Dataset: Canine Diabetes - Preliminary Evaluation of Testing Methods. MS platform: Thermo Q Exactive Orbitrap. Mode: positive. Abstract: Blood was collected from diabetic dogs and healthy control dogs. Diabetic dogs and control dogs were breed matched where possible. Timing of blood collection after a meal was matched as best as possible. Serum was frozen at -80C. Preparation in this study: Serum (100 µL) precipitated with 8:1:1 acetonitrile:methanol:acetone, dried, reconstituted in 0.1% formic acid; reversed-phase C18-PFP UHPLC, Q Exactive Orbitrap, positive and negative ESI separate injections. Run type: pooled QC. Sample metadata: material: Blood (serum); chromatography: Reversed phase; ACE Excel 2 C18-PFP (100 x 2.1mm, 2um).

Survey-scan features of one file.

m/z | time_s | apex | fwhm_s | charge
222.972 | 136 | 2.6e6 | 8 | 1
142.164 | 148 | 2.7e7 | 4 | 1
141.158 | 148 | 3.2e6 | 4 | -
118.943 | 148 | 1.2e6 | 206 | -
96.159 | 148 | 1.1e6 | 3 | 1
141.958 | 150 | 5.4e6 | 220 | 1
125.986 | 150 | 4.4e6 | 277 | 1
132.102 | 150 | 2.4e7 | 4 | 1
137.119 | 150 | 1.5e6 | 4 | -
138.122 | 151 | 5.9e7 | 4 | 1
91.113 | 151 | 3.4e6 | 4 | -
86.096 | 151 | 1.3e6 | 4 | 1
79.018 | 151 | 3.8e6 | 225 | -
159.969 | 194 | 3.3e6 | 218 | -
188.101 | 200 | 1.4e7 | 5 | -
182.081 | 200 | 7.9e6 | 5 | 1
171.074 | 200 | 1.1e6 | 5 | 1
88.023 | 202 | 2.7e6 | 217 | -
139.982 | 212 | 7.9e5 | 253 | -
144.065 | 227 | 2.2e6 | 5 | 1
143.997 | 278 | 2.4e6 | 250 | -
102.970 | 296 | 2.9e6 | 201 | -
84.960 | 296 | 1.7e6 | 204 | -
148.976 | 296 | 1.4e6 | 200 | -
136.953 | 296 | 1.1e6 | 204 | -
120.981 | 296 | 1.4e6 | 199 | -
130.965 | 311 | 9.6e5 | 201 | -
182.985 | 357 | 2.9e6 | 75 | -
172.106 | 375 | 5.7e7 | 3 | 1
166.086 | 375 | 2.9e7 | 3 | 1
126.101 | 375 | 6.9e6 | 3 | 1
83.060 | 375 | 3.9e6 | 4 | 1
120.081 | 375 | 3.7e6 | 3 | 1
171.103 | 375 | 2.3e6 | 3 | -
99.531 | 375 | 7.8e6 | 129 | 1
140.068 | 375 | 1.5e6 | 15 | -
102.128 | 376 | 8.1e5 | 13 | -
189.055 | 388 | 8.5e6 | 2 | 1
149.063 | 388 | 1.8e6 | 2 | 1
157.083 | 391 | 9.7e5 | 5 | -
70.012 | 396 | 1.3e6 | 154 | -
194.117 | 397 | 1.6e6 | 12 | -
137.009 | 398 | 9.2e5 | 2 | 1
217.104 | 399 | 9.1e5 | 2 | 1
81.520 | 406 | 5.1e6 | 31 | -
89.507 | 407 | 8.2e5 | 13 | -
81.520 | 408 | 5.2e6 | 2 | -
135.101 | 409 | 1.3e6 | 2 | 1
157.083 | 409 | 1.2e6 | 2 | 1
158.961 | 409 | 1.1e6 | 65 | -
234.994 | 413 | 2.4e6 | 3 | 1
105.037 | 413 | 8.8e7 | 2 | 1
136.025 | 413 | 2.8e6 | 3 | 1
87.026 | 413 | 2.4e6 | 2 | 1
124.517 | 413 | 2.2e6 | 3 | 1
133.032 | 413 | 1.5e6 | 2 | -
81.520 | 413 | 6.0e6 | 6 | -
106.036 | 413 | 8.3e5 | 2 | -
90.526 | 414 | 2.3e7 | 312 | -
89.507 | 414 | 1.1e6 | 12 | -
91.027 | 414 | 1.6e6 | 296 | -
81.520 | 417 | 5.4e6 | 3 | -
81.520 | 420 | 6.3e6 | 4 | -
81.520 | 423 | 5.9e6 | 2 | -
114.091 | 424 | 1.4e6 | 3 | 1
89.507 | 425 | 9.9e5 | 5 | -
81.520 | 427 | 6.5e6 | 6 | -
89.507 | 431 | 9.9e5 | 5 | -
81.520 | 432 | 6.5e6 | 3 | 1
89.507 | 433 | 9.9e5 | 2 | -
81.520 | 434 | 6.4e6 | 1 | -
105.037 | 436 | 3.6e6 | 2 | 1
188.522 | 436 | 1.7e6 | 2 | 2
314.089 | 436 | 1.2e6 | 2 | 1
81.520 | 437 | 7.2e6 | 3 | -
89.507 | 439 | 1.2e6 | 8 | -
150.127 | 440 | 2.6e6 | 4 | 1
188.522 | 441 | 3.6e6 | 2 | 2
319.045 | 441 | 9.4e5 | 2 | 1
105.037 | 441 | 4.6e6 | 2 | 1
314.090 | 441 | 2.4e6 | 2 | 1
205.032 | 443 | 1.3e6 | 2 | 1
145.035 | 445 | 1.3e6 | 196 | -
81.520 | 449 | 7.4e6 | 12 | -
149.117 | 454 | 1.8e6 | 9 | 1
89.507 | 454 | 1.1e6 | 9 | -
171.099 | 455 | 2.6e6 | 9 | 1
89.507 | 456 | 1.2e6 | 2 | -
81.520 | 456 | 8.3e6 | 9 | -
230.097 | 458 | 4.3e6 | 2 | 1
190.083 | 458 | 1.4e6 | 2 | -
208.115 | 458 | 2.0e8 | 2 | 1
191.089 | 458 | 4.6e7 | 2 | 1
205.097 | 458 | 3.3e7 | 2 | 1
83.060 | 458 | 1.2e7 | 3 | 1
188.070 | 458 | 7.8e6 | 2 | 1
207.110 | 458 | 6.3e6 | 2 | -
118.086 | 458 | 2.8e6 | 3 | -
162.110 | 458 | 1.4e6 | 2 | 1
132.077 | 458 | 1.2e6 | 2 | 1
415.223 | 458 | 8.9e5 | 1 | 1
79.018 | 458 | 8.2e5 | 2 | -
111.039 | 458 | 9.4e6 | 3 | 1
111.541 | 458 | 8.1e5 | 3 | -
140.068 | 459 | 2.2e6 | 4 | -
81.520 | 460 | 7.5e6 | 1 | -
89.507 | 462 | 1.2e6 | 9 | -
89.507 | 469 | 1.3e6 | 4 | -
130.159 | 469 | 1.1e6 | 3 | 1
249.058 | 470 | 2.8e6 | 2 | 1
198.106 | 473 | 3.6e7 | 2 | 1
180.070 | 473 | 2.2e6 | 2 | 2
216.138 | 476 | 8.5e5 | 2 | 1
89.507 | 476 | 1.2e6 | 9 | -
220.115 | 486 | 3.5e6 | 2 | 1
217.097 | 487 | 8.7e5 | 2 | 1
70.012 | 488 | 1.2e6 | 102 | -
89.507 | 488 | 1.3e6 | 7 | -
89.507 | 490 | 1.3e6 | 2 | -
234.131 | 494 | 3.1e6 | 2 | 1
231.112 | 495 | 9.2e5 | 2 | 1
89.507 | 498 | 1.3e6 | 10 | -
89.507 | 504 | 1.3e6 | 3 | -
89.507 | 505 | 1.5e6 | 3 | -
109.101 | 507 | 2.5e6 | 2 | 1
127.112 | 507 | 1.2e6 | 2 | 1
89.507 | 508 | 1.4e6 | 4 | -
134.045 | 511 | 4.1e7 | 2 | 1
149.521 | 511 | 1.3e7 | 2 | 1
178.034 | 511 | 8.4e6 | 2 | 1
138.013 | 511 | 2.8e6 | 2 | -
197.008 | 511 | 2.1e6 | 2 | 2
116.034 | 511 | 2.0e6 | 2 | 1
132.029 | 511 | 1.9e6 | 2 | 1
256.078 | 511 | 1.7e6 | 1 | 1
88.039 | 511 | 1.5e6 | 2 | 1
160.024 | 511 | 1.4e6 | 2 | 1
127.526 | 511 | 1.1e6 | 2 | -
129.008 | 511 | 1.6e6 | 3 | -
150.023 | 511 | 1.4e6 | 2 | 2
170.034 | 511 | 8.2e5 | 2 | -
245.128 | 513 | 1.3e6 | 2 | 1
89.507 | 514 | 1.4e6 | 4 | -
89.507 | 516 | 1.5e6 | 2 | -
89.507 | 518 | 1.3e6 | 1 | -
89.507 | 518 | 1.3e6 | 1 | -
89.507 | 520 | 1.4e6 | 2 | -
167.083 | 521 | 1.1e7 | 2 | 1
189.065 | 521 | 1.1e6 | 2 | -
89.507 | 522 | 1.4e6 | 1 | -
180.159 | 526 | 1.2e6 | 4 | 1
107.070 | 526 | 1.2e6 | 3 | 1
185.114 | 527 | 1.1e7 | 4 | 1
163.133 | 527 | 1.1e7 | 3 | 1
142.070 | 527 | 9.6e5 | 3 | -
89.507 | 532 | 1.4e6 | 2 | -
89.507 | 534 | 1.3e6 | 2 | -
239.088 | 535 | 1.6e6 | 3 | 1
167.012 | 537 | 5.8e6 | 272 | -
110.020 | 539 | 1.7e7 | 193 | -
98.512 | 539 | 6.6e6 | 271 | -
89.507 | 539 | 2.0e6 | 7 | -
110.522 | 539 | 1.4e6 | 141 | -
109.022 | 539 | 1.1e6 | 193 | -
89.507 | 543 | 1.3e6 | 2 | -
89.507 | 544 | 1.5e6 | 3 | -
102.034 | 548 | 6.9e7 | 227 | -
81.520 | 548 | 1.1e7 | 225 | -
104.030 | 548 | 1.7e6 | 227 | -
89.507 | 548 | 1.6e6 | 3 | -
139.018 | 548 | 8.4e5 | 273 | -
89.507 | 551 | 1.4e6 | 2 | -
89.507 | 552 | 1.3e6 | 2 | -
155.059 | 553 | 1.5e6 | 2 | 2
89.507 | 555 | 1.3e6 | 2 | -
89.507 | 556 | 1.4e6 | 2 | -
89.507 | 558 | 1.4e6 | 1 | -
183.078 | 559 | 8.1e5 | 2 | 1
213.109 | 561 | 3.9e6 | 3 | 1
191.127 | 561 | 3.6e6 | 3 | 1
208.154 | 561 | 9.3e5 | 3 | 1
101.060 | 561 | 1.3e6 | 4 | -
89.507 | 562 | 1.4e6 | 3 | -
89.507 | 563 | 1.5e6 | 6 | -
89.507 | 570 | 1.4e6 | 3 | -
89.507 | 572 | 1.4e6 | 1 | -
89.507 | 573 | 1.5e6 | 1 | -
89.507 | 575 | 1.4e6 | 2 | -
89.507 | 577 | 1.5e6 | 2 | -
89.507 | 578 | 1.4e6 | 1 | -
102.535 | 581 | 5.9e6 | 227 | -
70.012 | 583 | 8.6e5 | 11 | -
89.507 | 584 | 1.5e6 | 1 | -
89.507 | 585 | 1.5e6 | 2 | -
233.078 | 586 | 9.4e5 | 2 | 1
89.507 | 587 | 1.5e6 | 2 | -
89.507 | 589 | 1.4e6 | 2 | -
89.507 | 590 | 1.4e6 | 1 | -
89.507 | 593 | 1.5e6 | 3 | -
70.012 | 594 | 8.3e5 | 15 | -
89.507 | 596 | 1.4e6 | 1 | -
89.507 | 599 | 1.4e6 | 2 | -
89.507 | 601 | 1.4e6 | 1 | -
89.507 | 603 | 1.4e6 | 5 | -
89.507 | 610 | 1.4e6 | 1 | -
89.507 | 615 | 1.3e6 | 1 | -
89.507 | 619 | 1.2e6 | 1 | -
70.012 | 619 | 8.3e5 | 12 | -
89.507 | 620 | 1.3e6 | 3 | -
89.507 | 627 | 1.3e6 | 1 | -
94.045 | 627 | 2.0e6 | 229 | -
427.266 | 628 | 8.9e5 | 2 | 1
89.507 | 630 | 1.4e6 | 4 | -
89.507 | 632 | 1.2e6 | 1 | -
123.049 | 632 | 9.2e5 | 163 | -
122.547 | 632 | 8.6e6 | 262 | -
89.507 | 632 | 1.1e6 | 1 | -
244.190 | 633 | 1.5e6 | 2 | 1
427.266 | 635 | 1.4e6 | 2 | 1
227.164 | 637 | 1.2e6 | 2 | 1
89.507 | 637 | 1.1e6 | 2 | -
89.507 | 642 | 1.1e6 | 2 | -
89.507 | 645 | 1.1e6 | 4 | -
89.507 | 647 | 9.6e5 | 1 | -
89.507 | 649 | 9.6e5 | 2 | -
89.507 | 650 | 9.9e5 | 2 | -
246.242 | 651 | 1.3e6 | 2 | 1
89.507 | 651 | 1.1e6 | 1 | -
130.086 | 653 | 3.0e7 | 2 | 1
132.102 | 653 | 1.8e7 | 2 | 1
176.091 | 653 | 1.3e7 | 2 | 1
147.068 | 653 | 4.0e6 | 2 | 1
126.554 | 653 | 3.4e6 | 3 | -
158.081 | 653 | 2.5e6 | 2 | 1
135.560 | 653 | 2.3e6 | 2 | -
169.062 | 653 | 2.0e6 | 2 | 2
112.075 | 653 | 1.0e6 | 2 | 1
148.549 | 653 | 8.1e5 | 3 | -
89.507 | 655 | 9.9e5 | 4 | -
295.226 | 657 | 1.7e6 | 2 | 1
226.127 | 657 | 1.5e6 | 2 | 2
205.614 | 657 | 8.3e5 | 2 | 2
331.247 | 657 | 4.1e6 | 2 | 1
140.068 | 657 | 1.7e6 | 24 | 1
353.229 | 657 | 9.7e5 | 2 | 1
89.507 | 659 | 9.5e5 | 3 | -
89.507 | 660 | 9.4e5 | 2 | -
89.507 | 662 | 9.4e5 | 2 | -
90.507 | 662 | 8.4e5 | 6 | -
226.127 | 664 | 1.3e6 | 2 | 2
427.266 | 664 | 1.2e6 | 4 | 1
313.236 | 664 | 8.9e5 | 2 | 1
331.247 | 664 | 6.0e6 | 2 | 1
353.229 | 664 | 1.4e6 | 2 | 1
205.614 | 664 | 9.2e5 | 2 | 2
89.507 | 664 | 8.1e5 | 1 | -
89.507 | 666 | 9.2e5 | 2 | -
90.507 | 669 | 9.5e5 | 6 | -
89.507 | 670 | 9.6e5 | 4 | -
134.045 | 671 | 1.1e6 | 2 | 1
89.507 | 673 | 9.4e5 | 5 | -
90.507 | 675 | 1.0e6 | 5 | -
134.045 | 678 | 9.4e5 | 2 | 1
89.507 | 679 | 9.2e5 | 1 | -
228.195 | 679 | 1.1e7 | 14 | 1
250.177 | 679 | 9.2e6 | 15 | 1
90.507 | 679 | 1.1e6 | 3 | -
89.507 | 679 | 9.2e5 | 2 | -
158.154 | 679 | 1.2e6 | 2 | 1
90.507 | 683 | 1.1e6 | 5 | -
279.093 | 686 | 3.1e6 | 2 | 1
188.070 | 687 | 2.6e7 | 2 | 1
83.060 | 687 | 2.2e7 | 3 | 1
185.047 | 687 | 6.7e6 | 3 | 2
159.091 | 687 | 4.4e6 | 2 | 1
164.534 | 687 | 3.7e6 | 3 | 2
130.065 | 687 | 3.1e6 | 2 | 1
172.038 | 687 | 1.1e6 | 3 | 2
249.086 | 687 | 1.1e8 | 2 | 1
205.097 | 687 | 8.4e7 | 2 | 1
305.149 | 687 | 1.3e7 | 2 | 1
327.131 | 687 | 7.1e6 | 2 | 1
231.076 | 687 | 2.6e6 | 2 | 1
163.052 | 687 | 2.1e6 | 3 | 2
268.060 | 687 | 1.4e6 | 2 | 2
173.539 | 687 | 1.1e6 | 2 | 2
74.060 | 687 | 8.7e5 | 272 | -
171.038 | 687 | 7.8e5 | 3 | 2
89.507 | 690 | 9.3e5 | 2 | -
89.507 | 691 | 9.1e5 | 2 | -
89.507 | 694 | 9.2e5 | 1 | -
90.507 | 695 | 1.3e6 | 8 | -
89.507 | 695 | 9.4e5 | 1 | -
89.507 | 697 | 1.0e6 | 7 | -
90.507 | 697 | 1.3e6 | 2 | -
295.226 | 698 | 9.7e5 | 3 | 1
140.068 | 698 | 1.6e6 | 35 | -
353.229 | 698 | 1.2e6 | 3 | 1
205.614 | 699 | 1.2e6 | 4 | 2
331.247 | 699 | 4.9e6 | 4 | 1
313.236 | 699 | 8.1e5 | 4 | 1
89.507 | 704 | 9.2e5 | 2 | -
89.507 | 705 | 1.1e6 | 1 | -
81.520 | 705 | 7.0e6 | 77 | -
89.507 | 706 | 9.6e5 | 2 | -
89.507 | 708 | 1.0e6 | 2 | -
89.507 | 714 | 9.9e5 | 1 | -
89.507 | 715 | 1.0e6 | 1 | -
89.507 | 720 | 1.1e6 | 7 | -
274.273 | 723 | 7.0e6 | 3 | 1
277.179 | 727 | 1.1e6 | 2 | 1
89.507 | 727 | 1.1e6 | 2 | -
89.507 | 728 | 1.1e6 | 2 | -
311.184 | 730 | 1.9e6 | 2 | 1
89.507 | 731 | 1.1e6 | 4 | -
89.507 | 735 | 1.1e6 | 2 | -
89.507 | 737 | 1.3e6 | 1 | -
89.507 | 740 | 1.3e6 | 3 | -
89.507 | 743 | 1.2e6 | 2 | -
354.284 | 745 | 9.6e5 | 2 | 1
89.507 | 746 | 1.3e6 | 3 | -
89.507 | 750 | 1.4e6 | 5 | -
89.507 | 753 | 1.3e6 | 2 | -
209.153 | 754 | 8.4e5 | 3 | 1
89.507 | 754 | 1.3e6 | 1 | -
199.169 | 754 | 8.0e5 | 2 | 1
89.507 | 755 | 1.3e6 | 2 | -
179.106 | 756 | 9.0e5 | 3 | 1
89.507 | 758 | 1.3e6 | 1 | -
89.507 | 759 | 1.3e6 | 2 | -
89.507 | 762 | 1.3e6 | 3 | -
89.507 | 764 | 1.4e6 | 1 | -
295.190 | 766 | 6.7e6 | 2 | 1
208.098 | 766 | 1.0e6 | 2 | 2
89.507 | 768 | 1.3e6 | 2 | -
89.507 | 769 | 1.3e6 | 1 | -
89.507 | 771 | 1.5e6 | 3 | -
89.507 | 774 | 1.5e6 | 5 | -
299.257 | 777 | 2.1e6 | 2 | 1
219.137 | 777 | 8.1e5 | 2 | 2
89.507 | 780 | 1.4e6 | 4 | -
81.520 | 780 | 3.1e6 | 19 | -
209.153 | 785 | 9.9e5 | 3 | 1
89.507 | 787 | 1.5e6 | 5 | -
111.522 | 788 | 3.7e6 | 66 | -
239.127 | 788 | 1.1e6 | 2 | 1
89.507 | 790 | 1.6e6 | 1 | -
89.507 | 791 | 1.5e6 | 4 | -
183.080 | 791 | 2.7e6 | 3 | 1
110.522 | 794 | 1.1e6 | 177 | -
109.023 | 794 | 8.8e5 | 132 | -
89.507 | 796 | 1.5e6 | 2 | -
89.507 | 797 | 1.4e6 | 1 | -
81.520 | 798 | 2.3e6 | 1 | -
302.304 | 799 | 8.4e5 | 3 | 1
81.520 | 800 | 2.3e6 | 12 | -
111.522 | 800 | 4.1e6 | 10 | -
89.507 | 801 | 1.5e6 | 3 | -
98.014 | 802 | 1.3e6 | 206 | -
89.507 | 802 | 1.5e6 | 1 | -
195.101 | 803 | 1.0e7 | 3 | 1
89.507 | 803 | 1.4e6 | 1 | -
89.507 | 804 | 1.5e6 | 3 | -
111.522 | 806 | 4.0e6 | 5 | -
111.522 | 807 | 4.0e6 | 2 | -
89.507 | 808 | 1.4e6 | 3 | -
111.522 | 808 | 4.3e6 | 4 | -
352.305 | 810 | 1.1e6 | 3 | 1
214.252 | 810 | 9.6e5 | 3 | 1
308.279 | 813 | 1.2e6 | 3 | 1
111.522 | 813 | 4.2e6 | 2 | -
291.252 | 813 | 8.1e5 | 3 | 1
313.234 | 813 | 1.0e6 | 3 | 1
89.507 | 814 | 1.3e6 | 2 | -
89.507 | 815 | 1.4e6 | 2 | -
399.249 | 816 | 9.5e6 | 2 | 1
421.231 | 816 | 3.2e6 | 2 | 1
111.522 | 817 | 4.2e6 | 4 | -
89.507 | 817 | 1.3e6 | 1 | -
111.522 | 818 | 4.2e6 | 1 | -
130.522 | 819 | 8.3e5 | 116 | -
89.507 | 819 | 1.4e6 | 4 | -
81.520 | 819 | 1.7e6 | 8 | -
111.522 | 821 | 4.1e6 | 3 | -
109.522 | 823 | 5.5e6 | 246 | -
89.507 | 823 | 1.4e6 | 2 | -
111.522 | 826 | 4.3e6 | 5 | -
111.522 | 828 | 4.4e6 | 2 | -
89.507 | 828 | 1.3e6 | 3 | -
100.510 | 828 | 9.2e5 | 277 | -
111.522 | 829 | 4.3e6 | 1 | -
99.512 | 829 | 2.5e6 | 288 | -
81.520 | 829 | 1.3e6 | 3 | -
89.507 | 830 | 1.3e6 | 3 | -
249.086 | 832 | 9.4e5 | 2 | 1
111.522 | 832 | 4.6e6 | 6 | -
81.520 | 832 | 1.3e6 | 3 | -
89.507 | 833 | 1.2e6 | 2 | -
89.507 | 835 | 1.1e6 | 2 | -
111.522 | 838 | 4.4e6 | 3 | -
